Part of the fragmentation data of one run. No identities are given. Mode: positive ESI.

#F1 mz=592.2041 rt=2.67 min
| m/z | rel. int. |
|---|---|
| 211.0832 | 34 |
| 242.1108 | 44 |
| 251.0805 | 35 |
| 253.0975 | 37 |
| 253.1301 | 48 |
| 290.1250 | 41 |
| 304.1091 | 34 |
| 317.1089 | 42 |
| 334.1536 | 150 |
| 337.1252 | 36 |
| 347.1183 | 42 |
| 360.1347 | 45 |
| 362.1468 | 37 |
| 376.1804 | 54 |
| 378.1426 | 103 |
| 379.1532 | 42 |
| 393.1688 | 403 |
| 394.1718 | 95 |
| 403.1352 | 49 |
| 408.1580 | 37 |
| 410.1553 | 42 |
| 420.1535 | 193 |
| 421.1627 | 228 |
| 422.1768 | 35 |
| 424.1671 | 39 |
| 438.0732 | 42 |
| 438.1657 | 727 |
| 439.1728 | 999 |
| 440.1762 | 268 |
| 441.1843 | 78 |
| 486.1642 | 35 |
| 512.1934 | 145 |
| 530.1999 | 105 |
| 531.1974 | 70 |
| 577.2325 | 42 |
| 592.2042 | 620 |

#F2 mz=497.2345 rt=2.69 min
| m/z | rel. int. |
|---|---|
| 84.0782 | 29 |
| 161.1047 | 36 |
| 162.0653 | 33 |
| 167.0702 | 27 |
| 182.0869 | 24 |
| 190.0797 | 27 |
| 249.1203 | 25 |
| 254.0797 | 57 |
| 276.1247 | 40 |
| 283.0745 | 25 |
| 288.0468 | 26 |
| 300.0928 | 43 |
| 317.6981 | 25 |
| 319.0792 | 42 |
| 325.0120 | 28 |
| 347.1180 | 25 |
| 349.1779 | 35 |
| 353.0743 | 29 |
| 354.6653 | 25 |
| 356.6644 | 33 |
| 358.1840 | 24 |
| 380.0747 | 25 |
| 415.0998 | 32 |
| 417.2781 | 26 |
| 433.6571 | 29 |
| 437.2365 | 46 |
| 445.0544 | 26 |
| 461.1079 | 32 |
| 462.1606 | 41 |
| 477.1660 | 42 |
| 494.1013 | 27 |
| 494.7029 | 29 |
| 495.1392 | 29 |
| 495.1808 | 56 |
| 495.2372 | 256 |
| 497.2358 | 999 |

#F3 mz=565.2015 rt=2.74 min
| m/z | rel. int. |
|---|---|
| 89.0574 | 78 |
| 148.0099 | 33 |
| 155.0474 | 26 |
| 162.0489 | 39 |
| 163.0202 | 33 |
| 166.0496 | 47 |
| 179.0613 | 33 |
| 187.1378 | 26 |
| 190.0521 | 33 |
| 209.0752 | 33 |
| 235.0467 | 80 |
| 247.0497 | 46 |
| 263.0473 | 253 |
| 264.0451 | 43 |
| 265.0569 | 43 |
| 271.1185 | 25 |
| 291.0411 | 344 |
| 309.0498 | 999 |
| 310.0503 | 150 |
| 311.0495 | 40 |
| 321.0541 | 29 |
| 327.0581 | 80 |
| 367.0946 | 26 |
| 382.6657 | 34 |
| 388.1415 | 27 |
| 414.1129 | 26 |
| 420.1188 | 42 |
| 468.0930 | 36 |
| 529.1792 | 48 |
| 530.1515 | 26 |
| 546.1043 | 30 |
| 547.1912 | 27 |
| 562.1561 | 36 |
| 562.3344 | 33 |
| 563.2079 | 28 |
| 565.2028 | 539 |

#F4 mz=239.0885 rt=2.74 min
| m/z | rel. int. |
|---|---|
| 116.0658 | 45 |
| 153.0450 | 55 |
| 162.0571 | 89 |
| 170.0443 | 57 |
| 180.0660 | 125 |
| 183.0572 | 59 |
| 194.0347 | 38 |
| 206.0172 | 64 |
| 217.0450 | 59 |
| 237.0618 | 38 |
| 239.0864 | 999 |

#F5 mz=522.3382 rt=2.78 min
| m/z | rel. int. |
|---|---|
| 87.0429 | 29 |
| 89.0585 | 444 |
| 131.0681 | 21 |
| 133.0848 | 447 |
| 134.0872 | 32 |
| 177.1108 | 185 |
| 178.1150 | 22 |
| 221.1376 | 74 |
| 265.1642 | 36 |
| 309.1896 | 24 |
| 415.2544 | 21 |
| 459.2773 | 22 |
| 503.3056 | 999 |
| 504.3095 | 192 |
| 505.3109 | 52 |
| 520.3322 | 952 |
| 522.3376 | 38 |

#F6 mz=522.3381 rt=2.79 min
| m/z | rel. int. |
|---|---|
| 87.0430 | 23 |
| 89.0585 | 441 |
| 131.0692 | 26 |
| 133.0848 | 465 |
| 134.0884 | 25 |
| 177.1112 | 190 |
| 221.1369 | 64 |
| 265.1641 | 39 |
| 309.1900 | 29 |
| 415.2522 | 24 |
| 459.2804 | 35 |
| 503.3063 | 999 |
| 504.3095 | 211 |
| 505.3119 | 41 |
| 520.3326 | 932 |
| 522.3392 | 51 |

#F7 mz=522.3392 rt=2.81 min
| m/z | rel. int. |
|---|---|
| 87.0437 | 44 |
| 89.0585 | 410 |
| 90.0619 | 23 |
| 133.0850 | 435 |
| 134.0874 | 25 |
| 177.1109 | 232 |
| 221.1374 | 54 |
| 265.1622 | 33 |
| 283.1748 | 21 |
| 309.1898 | 27 |
| 327.1995 | 23 |
| 353.2166 | 24 |
| 415.2515 | 27 |
| 459.2782 | 30 |
| 503.3062 | 999 |
| 504.3098 | 207 |
| 505.3138 | 52 |
| 520.3323 | 908 |
| 522.3411 | 43 |

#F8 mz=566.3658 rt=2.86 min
| m/z | rel. int. |
|---|---|
| 87.0426 | 28 |
| 89.0586 | 319 |
| 133.0849 | 377 |
| 177.1115 | 145 |
| 221.1373 | 38 |
| 265.1655 | 21 |
| 438.1672 | 23 |
| 547.3333 | 630 |
| 548.3357 | 145 |
| 549.3373 | 39 |
| 564.3596 | 999 |
| 566.3671 | 58 |

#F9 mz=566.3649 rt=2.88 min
| m/z | rel. int. |
|---|---|
| 87.0425 | 21 |
| 89.0586 | 345 |
| 133.0851 | 323 |
| 134.0884 | 22 |
| 177.1115 | 157 |
| 221.1393 | 38 |
| 265.1640 | 21 |
| 547.3328 | 634 |
| 548.3358 | 145 |
| 549.3391 | 35 |
| 564.3591 | 999 |
| 566.3662 | 54 |

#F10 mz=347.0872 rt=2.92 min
| m/z | rel. int. |
|---|---|
| 120.0428 | 81 |
| 135.0312 | 23 |
| 148.0377 | 446 |
| 149.0408 | 44 |
| 166.0485 | 999 |
| 167.0514 | 115 |
| 329.0765 | 75 |
| 345.0837 | 52 |
| 347.0846 | 206 |

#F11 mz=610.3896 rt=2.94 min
| m/z | rel. int. |
|---|---|
| 87.0433 | 27 |
| 89.0585 | 264 |
| 133.0846 | 282 |
| 134.0875 | 21 |
| 177.1110 | 133 |
| 221.1379 | 35 |
| 591.3581 | 426 |
| 592.3608 | 111 |
| 593.3628 | 22 |
| 608.3849 | 999 |
| 610.3892 | 54 |

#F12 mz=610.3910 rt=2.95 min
| m/z | rel. int. |
|---|---|
| 87.0426 | 21 |
| 89.0584 | 250 |
| 133.0847 | 269 |
| 177.1107 | 115 |
| 221.1382 | 23 |
| 591.3580 | 406 |
| 592.3620 | 108 |
| 593.3640 | 23 |
| 608.3848 | 999 |
| 610.3911 | 60 |

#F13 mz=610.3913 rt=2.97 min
| m/z | rel. int. |
|---|---|
| 87.0431 | 42 |
| 89.0585 | 367 |
| 133.0852 | 370 |
| 177.1111 | 107 |
| 221.1371 | 24 |
| 309.1918 | 21 |
| 591.3586 | 501 |
| 592.3631 | 151 |
| 593.3661 | 26 |
| 608.3853 | 999 |
| 610.3886 | 63 |

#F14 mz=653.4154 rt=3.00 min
| m/z | rel. int. |
|---|---|
| 87.0425 | 84 |
| 89.0583 | 999 |
| 90.0610 | 35 |
| 117.0908 | 25 |
| 131.0682 | 55 |
| 133.0849 | 931 |
| 134.0882 | 43 |
| 175.0950 | 55 |
| 177.1113 | 338 |
| 221.1376 | 73 |
| 309.1942 | 28 |
| 327.2007 | 22 |
| 353.2134 | 22 |
| 591.3625 | 26 |
| 635.3859 | 867 |
| 636.3868 | 275 |
| 637.3898 | 75 |
| 653.4162 | 950 |

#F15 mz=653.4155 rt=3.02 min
| m/z | rel. int. |
|---|---|
| 87.0427 | 60 |
| 89.0586 | 599 |
| 90.0616 | 23 |
| 131.0693 | 32 |
| 133.0851 | 630 |
| 134.0883 | 60 |
| 175.0947 | 28 |
| 177.1114 | 261 |
| 178.1179 | 36 |
| 221.1372 | 49 |
| 265.1639 | 40 |
| 309.1911 | 35 |
| 353.2193 | 23 |
| 441.2654 | 21 |
| 485.2914 | 22 |
| 591.3591 | 35 |
| 635.3852 | 990 |
| 636.3884 | 290 |
| 637.3873 | 69 |
| 653.4152 | 999 |

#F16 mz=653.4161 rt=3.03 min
| m/z | rel. int. |
|---|---|
| 87.0425 | 116 |
| 89.0592 | 888 |
| 90.0616 | 20 |
| 131.0689 | 77 |
| 133.0845 | 892 |
| 134.0881 | 77 |
| 175.0963 | 43 |
| 177.1120 | 285 |
| 178.1138 | 62 |
| 219.1246 | 22 |
| 221.1380 | 82 |
| 265.1553 | 38 |
| 283.1743 | 31 |
| 309.1889 | 33 |
| 397.2502 | 28 |
| 415.2545 | 23 |
| 422.1273 | 21 |
| 440.1413 | 28 |
| 573.3449 | 20 |
| 591.3595 | 26 |
| 635.3853 | 999 |
| 636.3897 | 209 |
| 637.3958 | 38 |
| 638.3963 | 28 |
| 650.3762 | 28 |
| 651.1859 | 21 |
| 653.4147 | 979 |

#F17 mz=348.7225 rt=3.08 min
| m/z | rel. int. |
|---|---|
| 80.0542 | 28 |
| 89.0581 | 185 |
| 124.0813 | 31 |
| 133.0856 | 119 |
| 155.0977 | 89 |
| 177.1114 | 120 |
| 199.1266 | 41 |
| 212.0574 | 38 |
| 221.1424 | 47 |
| 229.0739 | 22 |
| 245.0705 | 30 |
| 246.0737 | 22 |
| 247.0865 | 52 |
| 258.0768 | 40 |
| 275.0830 | 32 |
| 287.0807 | 155 |
| 288.0861 | 46 |
| 303.0750 | 200 |
| 304.0789 | 43 |
| 331.0701 | 999 |
| 332.0748 | 267 |
| 340.2049 | 24 |

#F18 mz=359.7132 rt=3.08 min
| m/z | rel. int. |
|---|---|
| 80.0531 | 74 |
| 86.0951 | 93 |
| 89.0584 | 999 |
| 90.0624 | 95 |
| 91.0730 | 82 |
| 102.0663 | 76 |
| 133.0844 | 607 |
| 134.0582 | 58 |
| 134.0869 | 68 |
| 144.0757 | 246 |
| 155.0948 | 149 |
| 162.0566 | 98 |
| 163.0305 | 79 |
| 164.0353 | 77 |
| 166.0874 | 355 |
| 177.1129 | 235 |
| 180.0675 | 67 |
| 188.1009 | 359 |
| 199.1858 | 93 |
| 210.1163 | 143 |
| 218.0923 | 68 |
| 221.1365 | 273 |
| 227.1576 | 65 |
| 232.1299 | 131 |
| 251.0771 | 96 |
| 254.1518 | 58 |
| 277.0933 | 132 |
| 329.1921 | 84 |
| 332.6550 | 58 |
| 337.1729 | 98 |
| 337.6690 | 128 |
| 340.2115 | 71 |
| 340.7107 | 85 |
| 351.1951 | 127 |
| 351.7136 | 67 |

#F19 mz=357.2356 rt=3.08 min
| m/z | rel. int. |
|---|---|
| 80.0439 | 38 |
| 87.0426 | 119 |
| 89.0586 | 999 |
| 102.0671 | 104 |
| 132.1015 | 58 |
| 133.0855 | 692 |
| 144.0767 | 59 |
| 146.0941 | 40 |
| 151.0944 | 81 |
| 155.1017 | 186 |
| 162.0872 | 51 |
| 166.0905 | 125 |
| 175.0919 | 38 |
| 177.1106 | 414 |
| 188.1016 | 63 |
| 195.1213 | 43 |
| 199.1301 | 222 |
| 200.1263 | 43 |
| 209.1206 | 43 |
| 221.1395 | 58 |
| 233.0665 | 44 |
| 235.1062 | 40 |
| 243.1517 | 170 |
| 251.0815 | 66 |
| 275.0831 | 43 |
| 287.1941 | 50 |
| 296.1935 | 53 |
| 328.0796 | 43 |
| 339.0547 | 47 |
| 339.0965 | 73 |
| 340.2118 | 509 |
| 340.7130 | 41 |
| 341.2216 | 44 |
| 341.7150 | 39 |
| 349.2163 | 78 |
| 355.1178 | 67 |

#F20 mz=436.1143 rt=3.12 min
| m/z | rel. int. |
|---|---|
| 238.0694 | 16 |
| 277.0824 | 18 |
| 300.0735 | 32 |
| 300.1094 | 16 |
| 301.0796 | 15 |
| 316.1060 | 25 |
| 328.0716 | 25 |
| 328.1120 | 23 |
| 329.0771 | 15 |
| 344.1042 | 46 |
| 345.1123 | 15 |
| 356.1027 | 44 |
| 359.1015 | 17 |
| 372.0981 | 138 |
| 373.1006 | 24 |
| 387.0974 | 31 |
| 390.1040 | 16 |
| 398.0706 | 16 |
| 400.0939 | 718 |
| 401.0938 | 215 |
| 405.1047 | 16 |
| 418.1032 | 629 |
| 419.1085 | 146 |
| 420.1107 | 16 |
| 436.1128 | 999 |

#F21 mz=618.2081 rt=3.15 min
| m/z | rel. int. |
|---|---|
| 245.9356 | 30 |
| 271.1023 | 20 |
| 289.9437 | 29 |
| 317.1181 | 21 |
| 319.1324 | 22 |
| 334.1532 | 129 |
| 335.1588 | 35 |
| 362.1472 | 65 |
| 378.1413 | 37 |
| 393.1688 | 408 |
| 394.1704 | 70 |
| 406.1382 | 21 |
| 408.1578 | 32 |
| 421.1628 | 113 |
| 422.1657 | 47 |
| 438.1680 | 67 |
| 439.1744 | 999 |
| 440.1771 | 282 |
| 441.1833 | 33 |
| 475.9974 | 25 |
| 477.9944 | 28 |
| 495.1855 | 21 |
| 496.1920 | 20 |
| 540.0032 | 58 |
| 556.2109 | 35 |
| 558.0226 | 25 |
| 618.2091 | 246 |

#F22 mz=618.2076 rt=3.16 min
| m/z | rel. int. |
|---|---|
| 243.9386 | 21 |
| 245.9375 | 63 |
| 267.9386 | 22 |
| 269.9441 | 22 |
| 287.9473 | 25 |
| 290.9265 | 34 |
| 299.1026 | 28 |
| 317.1194 | 35 |
| 331.9567 | 42 |
| 334.1548 | 189 |
| 350.1557 | 22 |
| 362.1511 | 39 |
| 375.1549 | 27 |
| 378.1445 | 29 |
| 380.1635 | 31 |
| 393.1677 | 318 |
| 393.9715 | 44 |
| 394.1712 | 105 |
| 395.1758 | 23 |
| 408.1557 | 30 |
| 413.9770 | 23 |
| 415.9724 | 21 |
| 421.1607 | 102 |
| 422.1691 | 34 |
| 438.1637 | 111 |
| 439.0736 | 24 |
| 439.1734 | 999 |
| 440.1750 | 246 |
| 441.1784 | 42 |
| 455.9846 | 53 |
| 465.1372 | 33 |
| 478.0056 | 24 |
| 540.0062 | 48 |
| 558.0156 | 28 |
| 616.2382 | 24 |
| 618.2081 | 362 |

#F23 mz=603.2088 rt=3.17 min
| m/z | rel. int. |
|---|---|
| 166.0858 | 123 |
| 279.0396 | 57 |
| 299.1016 | 48 |
| 317.1126 | 65 |
| 354.0878 | 44 |
| 368.1012 | 44 |
| 382.0807 | 84 |
| 383.0840 | 73 |
| 384.0967 | 119 |
| 393.1693 | 82 |
| 396.1004 | 38 |
| 397.1053 | 87 |
| 398.1121 | 40 |
| 424.0929 | 100 |
| 439.1740 | 154 |
| 442.1024 | 423 |
| 443.1061 | 135 |
| 444.1163 | 93 |
| 460.1153 | 782 |
| 461.1176 | 320 |
| 462.1241 | 56 |
| 478.1251 | 208 |
| 479.1310 | 132 |
| 509.1819 | 337 |
| 510.1889 | 68 |
| 527.1925 | 111 |
| 551.1949 | 83 |
| 567.1825 | 66 |
| 569.2044 | 156 |
| 570.2048 | 49 |
| 585.1943 | 154 |
| 586.2040 | 57 |
| 587.2121 | 438 |
| 588.2173 | 92 |
| 601.1904 | 43 |
| 603.2083 | 999 |

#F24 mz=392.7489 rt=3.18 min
| m/z | rel. int. |
|---|---|
| 80.0529 | 77 |
| 87.0427 | 68 |
| 89.0584 | 999 |
| 90.0623 | 49 |
| 102.0664 | 158 |
| 124.0814 | 165 |
| 131.0712 | 48 |
| 133.0850 | 808 |
| 134.0865 | 52 |
| 144.0770 | 46 |
| 151.0955 | 30 |
| 155.0994 | 332 |
| 162.0948 | 32 |
| 164.1034 | 54 |
| 166.0904 | 78 |
| 175.0973 | 82 |
| 177.1104 | 601 |
| 178.1106 | 40 |
| 199.1242 | 312 |
| 221.1384 | 336 |
| 243.1523 | 173 |
| 263.0391 | 39 |
| 265.1656 | 94 |
| 309.0483 | 44 |
| 331.2039 | 32 |
| 340.2198 | 30 |
| 353.2165 | 59 |
| 354.2214 | 37 |
| 377.1173 | 32 |
| 384.2309 | 251 |
| 384.7188 | 32 |
| 385.2462 | 50 |

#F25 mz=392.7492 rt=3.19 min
| m/z | rel. int. |
|---|---|
| 80.0530 | 38 |
| 87.0418 | 61 |
| 89.0585 | 999 |
| 90.0628 | 36 |
| 102.0680 | 112 |
| 107.0654 | 24 |
| 120.0794 | 24 |
| 124.0797 | 123 |
| 133.0857 | 569 |
| 134.0899 | 37 |
| 144.0763 | 31 |
| 146.0909 | 98 |
| 155.0981 | 231 |
| 177.1114 | 637 |
| 178.1129 | 25 |
| 186.1216 | 34 |
| 188.1010 | 57 |
| 199.1239 | 144 |
| 209.1449 | 25 |
| 221.1381 | 214 |
| 239.1411 | 57 |
| 243.1498 | 117 |
| 255.0458 | 29 |
| 265.1627 | 47 |
| 309.0432 | 25 |
| 309.1923 | 61 |
| 327.2021 | 42 |
| 355.0767 | 31 |
| 357.1963 | 24 |
| 360.0090 | 28 |
| 362.2237 | 50 |
| 371.2269 | 30 |
| 384.2368 | 163 |
| 384.7342 | 41 |
| 391.1838 | 27 |
| 391.2324 | 24 |

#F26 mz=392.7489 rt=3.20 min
| m/z | rel. int. |
|---|---|
| 80.0544 | 185 |
| 87.0412 | 51 |
| 89.0591 | 999 |
| 102.0664 | 186 |
| 103.0406 | 79 |
| 124.0655 | 76 |
| 124.0803 | 131 |
| 133.0848 | 549 |
| 146.0928 | 47 |
| 153.1573 | 43 |
| 155.0999 | 436 |
| 166.0894 | 58 |
| 168.1077 | 106 |
| 175.0999 | 44 |
| 177.0745 | 48 |
| 177.1121 | 649 |
| 192.0493 | 41 |
| 194.1449 | 47 |
| 199.1255 | 179 |
| 221.1380 | 298 |
| 227.2168 | 42 |
| 239.1434 | 44 |
| 243.1556 | 116 |
| 253.1710 | 51 |
| 265.1646 | 151 |
| 286.0745 | 43 |
| 303.6829 | 58 |
| 353.2145 | 54 |
| 357.0994 | 48 |
| 363.2667 | 45 |
| 371.2329 | 86 |
| 372.0807 | 42 |
| 374.2189 | 49 |
| 384.2335 | 204 |
| 385.2061 | 56 |
| 390.8604 | 50 |

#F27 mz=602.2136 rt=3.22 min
| m/z | rel. int. |
|---|---|
| 305.1148 | 26 |
| 317.1226 | 32 |
| 334.1550 | 143 |
| 335.1564 | 24 |
| 360.1305 | 23 |
| 362.1499 | 47 |
| 378.1475 | 30 |
| 380.1614 | 30 |
| 393.1674 | 345 |
| 394.1682 | 75 |
| 406.1368 | 23 |
| 408.1514 | 29 |
| 421.1638 | 116 |
| 422.1646 | 40 |
| 438.1627 | 76 |
| 439.1727 | 999 |
| 440.1755 | 244 |
| 441.1800 | 28 |
| 540.2119 | 29 |
| 583.1800 | 21 |
| 602.2137 | 259 |

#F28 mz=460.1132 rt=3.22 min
| m/z | rel. int. |
|---|---|
| 116.0481 | 33 |
| 144.0440 | 999 |
| 145.0473 | 126 |
| 323.0237 | 20 |
| 341.0364 | 22 |
| 440.1071 | 23 |
| 458.1136 | 30 |
| 460.1122 | 175 |

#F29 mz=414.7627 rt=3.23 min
| m/z | rel. int. |
|---|---|
| 80.0523 | 85 |
| 87.0445 | 46 |
| 89.0583 | 868 |
| 90.0614 | 52 |
| 102.0664 | 163 |
| 111.0748 | 28 |
| 124.0793 | 108 |
| 133.0848 | 999 |
| 134.0879 | 28 |
| 146.0941 | 35 |
| 155.0977 | 238 |
| 166.0882 | 46 |
| 175.0956 | 57 |
| 177.1116 | 577 |
| 186.1228 | 35 |
| 199.1240 | 240 |
| 200.1281 | 28 |
| 208.1320 | 54 |
| 221.1368 | 334 |
| 222.1392 | 45 |
| 230.1154 | 30 |
| 243.1510 | 117 |
| 265.1627 | 94 |
| 309.1881 | 48 |
| 335.1372 | 66 |
| 349.1432 | 39 |
| 377.1521 | 99 |
| 379.1311 | 33 |
| 395.1567 | 74 |
| 406.2519 | 127 |
| 406.7459 | 90 |
| 413.1696 | 127 |
| 413.2044 | 78 |

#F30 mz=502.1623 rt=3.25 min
| m/z | rel. int. |
|---|---|
| 174.0874 | 16 |
| 186.0911 | 86 |
| 187.0951 | 20 |
| 210.0513 | 17 |
| 238.0505 | 24 |
| 394.1539 | 23 |
| 410.1487 | 24 |
| 411.1553 | 14 |
| 422.1538 | 21 |
| 438.1425 | 74 |
| 439.1494 | 34 |
| 466.1417 | 656 |
| 467.1401 | 246 |
| 468.1388 | 29 |
| 469.1346 | 15 |
| 484.1507 | 590 |
| 485.1524 | 175 |
| 500.1242 | 31 |
| 502.1609 | 999 |

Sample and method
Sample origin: Homo sapiens
MS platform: maXis
Study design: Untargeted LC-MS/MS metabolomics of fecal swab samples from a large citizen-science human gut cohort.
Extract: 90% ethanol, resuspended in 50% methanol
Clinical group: unhealthy (not otherwise specified)
Material: feces
Title: AmericanGut3K dataset
